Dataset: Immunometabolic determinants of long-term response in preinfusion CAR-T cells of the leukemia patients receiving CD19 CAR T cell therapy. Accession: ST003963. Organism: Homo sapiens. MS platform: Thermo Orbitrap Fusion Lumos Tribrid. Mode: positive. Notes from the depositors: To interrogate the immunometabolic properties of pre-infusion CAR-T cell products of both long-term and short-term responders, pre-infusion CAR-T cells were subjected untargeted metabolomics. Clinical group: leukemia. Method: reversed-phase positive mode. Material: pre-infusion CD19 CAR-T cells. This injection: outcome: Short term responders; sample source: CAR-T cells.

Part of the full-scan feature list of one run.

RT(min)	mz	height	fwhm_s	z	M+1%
7.35	179.0928	1.2e6	5	-	-
7.36	200.2374	2.6e5	3	-	-
7.37	197.1034	1.2e6	5	1	8
7.37	113.0709	1.0e6	6	-	-
7.37	137.0821	2.8e5	18	-	-
7.37	125.0839	2.3e5	10	-	-
7.37	156.0768	1.6e5	12	-	-
7.37	176.1057	1.5e5	5	-	-
7.38	117.0658	1.8e5	5	-	-
7.39	111.0916	6.4e5	3	-	-
7.42	228.1960	1.1e6	4	1	11
7.42	250.1779	3.2e5	5	-	-
7.42	110.0199	2.2e5	48	-	-
7.44	178.2866	3.2e5	2	-	-
7.44	269.2111	2.6e5	9	-	-
7.44	124.0917	2.2e5	11	-	-
7.44	214.2530	2.2e5	4	-	-
7.45	202.1085	4.1e5	15	-	-
7.45	124.0815	1.5e5	11	-	-
7.46	113.9636	1.1e6	14	-	-
7.46	154.9902	5.1e5	40	-	-
7.46	115.0501	2.1e5	24	-	-
7.46	343.1883	1.6e5	3	-	-
7.47	137.9874	2.2e5	14	-	-
7.50	343.2957	2.4e5	3	-	-
7.50	124.0923	1.7e5	6	-	-
7.50	125.0820	1.4e5	22	-	-
7.52	126.1025	9.3e5	6	-	-
7.52	169.9772	2.8e5	36	-	-
7.52	123.0804	2.4e5	7	-	-
7.52	264.1859	1.6e5	6	-	-
7.52	255.1613	1.4e5	30	-	-
7.55	163.0978	9.7e5	3	-	-
7.55	122.0713	8.1e5	18	1	6
7.55	223.0638	4.2e5	6	-	-
7.55	121.0635	3.3e5	3	-	-
7.55	141.0851	2.8e5	3	-	-
7.55	181.1085	2.7e5	9	-	-
7.55	166.0974	2.1e5	18	-	-
7.55	124.0891	2.0e5	5	-	-
